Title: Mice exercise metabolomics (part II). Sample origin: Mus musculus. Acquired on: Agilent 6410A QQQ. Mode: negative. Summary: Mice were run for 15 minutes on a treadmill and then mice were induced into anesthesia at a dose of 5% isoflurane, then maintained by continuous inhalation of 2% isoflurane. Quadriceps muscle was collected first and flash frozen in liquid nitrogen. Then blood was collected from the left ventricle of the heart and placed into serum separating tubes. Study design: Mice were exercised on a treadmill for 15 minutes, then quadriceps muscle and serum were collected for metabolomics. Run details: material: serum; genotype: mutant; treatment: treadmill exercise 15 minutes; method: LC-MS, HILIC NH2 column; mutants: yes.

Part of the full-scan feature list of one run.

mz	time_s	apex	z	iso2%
172.961	26	4.1e3	-	-
232.927	50	5.3e3	-	-
210.933	59	4.0e3	-	-
261.059	60	3.7e3	-	-
261.058	72	3.8e3	-	-
675.482	93	7.6e3	-	-
629.493	93	3.7e3	1	39
600.513	94	6.3e4	1	38
682.589	94	4.1e3	-	-
598.499	95	5.6e3	1	-
572.482	95	4.9e3	1	40
564.536	96	1.1e4	1	10
699.519	96	9.2e3	1	-
435.289	96	5.0e3	1	67
627.523	96	4.1e3	1	-
610.542	96	4.0e3	1	-
651.518	96	3.8e3	-	-
624.558	97	3.2e4	1	11
336.328	97	2.4e4	1	4
396.349	97	9.6e3	1	-
242.178	97	8.0e3	1	-
157.125	97	7.0e3	1	-
372.305	97	6.6e3	1	34
622.543	97	4.0e3	1	-
59.016	98	1.8e4	-	-
461.293	98	5.1e3	1	28
350.308	98	3.8e3	-	-
417.323	99	7.9e3	-	-
412.344	99	4.4e3	-	-
389.292	100	5.9e3	1	-
842.552	101	5.2e4	1	-
868.582	101	2.6e4	-	-
892.606	101	1.6e4	1	-
890.587	101	9.6e3	1	-
870.589	101	6.1e3	-	-
848.586	101	6.0e3	1	-
864.578	102	2.1e5	1	44
792.557	102	2.0e4	-	-
790.553	102	1.6e4	-	-
844.573	102	1.5e4	1	-
850.568	102	9.6e3	1	45
862.561	102	7.3e3	1	-
888.576	102	6.8e3	1	-
836.545	102	6.8e3	-	-
846.600	102	5.1e3	-	-
814.536	102	4.2e3	1	-
863.561	102	4.2e3	-	-
764.541	102	3.9e3	-	-
530.303	105	8.1e3	1	39
554.346	105	7.2e3	1	-
556.327	105	6.9e3	1	41
602.312	105	3.7e3	-	-
247.043	110	1.2e4	1	47
894.602	113	8.3e3	-	-
372.304	113	6.3e3	1	37
242.177	113	5.8e3	-	-
766.533	114	6.1e3	-	-
765.558	114	4.3e3	-	-
862.564	117	5.8e3	1	-
888.575	117	5.3e3	1	-
435.288	117	4.1e3	-	-
864.577	118	1.8e5	1	50
840.562	118	8.8e4	1	-
816.564	118	3.7e4	1	-
892.604	118	2.1e4	1	42
790.560	118	1.6e4	1	-
844.584	118	1.6e4	-	-
396.349	118	1.3e4	1	8
850.567	118	1.2e4	1	41
789.611	118	9.8e3	-	-
890.588	118	9.7e3	1	-
846.608	118	7.5e3	1	-
848.588	118	6.6e3	1	-
725.534	118	5.3e3	1	-
826.557	118	4.7e3	1	47
818.584	119	5.6e4	1	33
624.558	119	5.5e4	1	12
792.565	119	2.5e4	1	66
59.015	119	2.4e4	1	-
699.519	119	1.4e4	1	-
653.536	119	1.3e4	1	-
627.524	119	8.2e3	1	-
703.549	119	8.2e3	-	-
836.546	119	8.1e3	1	85
417.322	119	7.5e3	1	-
706.635	119	7.0e3	1	-
679.547	119	6.9e3	-	-
701.532	119	6.6e3	1	-
727.550	119	6.6e3	1	-
389.291	119	6.1e3	-	-
677.530	119	5.5e3	-	-
768.534	119	5.1e3	1	35
655.543	119	5.0e3	-	-
622.542	119	4.8e3	1	-
764.544	119	4.5e3	-	-
309.224	119	4.2e3	1	-
704.569	119	3.7e3	1	-
600.513	120	5.4e4	1	40
564.536	120	3.0e4	1	10
255.233	120	1.5e4	1	-
682.589	120	7.1e3	-	-
651.520	120	6.7e3	-	-
804.572	120	5.0e3	1	49
610.542	120	4.5e3	1	16
684.596	120	4.5e3	-	-
683.584	120	4.2e3	-	-
598.500	120	4.1e3	-	-
680.580	120	3.7e3	-	-
445.188	121	9.2e3	1	-
281.249	121	6.5e3	1	-
880.575	121	5.9e3	1	38
473.219	121	3.7e3	1	-
336.328	122	9.5e4	1	4
283.265	123	7.5e3	1	-
955.973	147	5.6e4	1	33
119.036	147	5.9e3	1	-
235.181	148	1.0e4	-	-
264.160	150	1.3e4	1	-
121.040	150	9.9e3	1	-
864.578	151	1.7e5	1	38
818.586	151	5.9e4	-	-
554.345	151	3.5e4	1	-
794.556	151	2.1e4	1	28
530.302	151	1.6e4	1	39
892.607	151	1.4e4	1	41
804.563	151	1.3e4	1	-
626.346	151	1.2e4	1	37
556.326	151	1.2e4	1	39
582.376	151	8.9e3	-	-
869.600	151	8.4e3	-	-
890.589	151	8.2e3	1	-
850.568	151	8.0e3	1	43
602.317	151	7.5e3	1	64
848.597	151	6.3e3	1	-
802.563	151	6.1e3	-	-
580.354	151	5.4e3	-	-
480.309	151	5.3e3	1	-
888.577	151	5.0e3	1	-
847.637	151	4.4e3	-	-
780.562	151	3.9e3	1	-
836.526	153	4.2e4	1	-
838.539	153	3.3e4	1	-
834.515	153	6.7e3	1	-
814.542	153	5.3e3	1	-
790.541	154	1.1e6	1	18
774.545	154	2.8e5	1	30
788.525	154	2.4e5	1	-
772.529	154	1.7e5	1	-
786.509	154	1.1e5	1	-
770.517	154	2.1e4	1	-
810.509	154	9.5e3	1	-
812.523	154	9.0e3	1	-
327.233	154	7.8e3	1	-
808.500	154	3.9e3	-	-
762.510	155	6.5e5	1	22
746.515	155	5.3e5	1	28
766.539	155	1.2e5	1	17
722.513	155	3.3e4	1	24
760.515	155	3.0e4	1	-
784.493	155	6.3e3	1	-
738.509	156	3.5e4	1	-
742.540	156	2.5e4	1	39
726.544	156	1.4e4	1	-
700.528	156	1.2e4	1	25
714.510	156	1.1e4	1	-
716.523	156	9.4e3	1	25
728.557	156	7.3e3	1	17
734.482	156	5.2e3	1	-
736.505	156	4.6e3	-	-
698.512	156	4.4e3	1	-
842.544	161	4.5e3	-	-
737.591	169	8.9e3	-	-
825.604	170	7.8e3	1	27
489.278	171	4.1e3	1	-
819.529	172	6.8e3	1	-
789.539	172	4.3e3	-	-
464.315	174	4.7e3	-	-
193.069	175	4.9e3	-	-
783.559	176	4.1e3	1	32
462.299	177	4.5e3	1	-
480.310	178	2.9e4	1	5
524.279	179	6.2e4	1	15
473.282	179	6.3e3	1	-
890.637	179	6.0e3	1	-
821.537	179	5.1e3	1	35
436.284	180	1.1e4	1	6
253.093	180	4.0e3	-	-
478.294	181	8.2e3	1	-
500.279	181	7.3e3	1	12
888.623	181	7.1e3	1	-
793.517	181	5.3e3	1	71
465.306	182	5.0e3	-	-
421.227	183	9.4e4	1	8
773.534	184	2.7e4	-	-
452.279	184	1.7e4	1	5
769.506	184	5.1e3	-	-
207.070	185	1.3e4	-	-
771.519	185	8.9e3	-	-
747.520	186	2.0e5	1	14
805.478	186	4.3e3	-	-
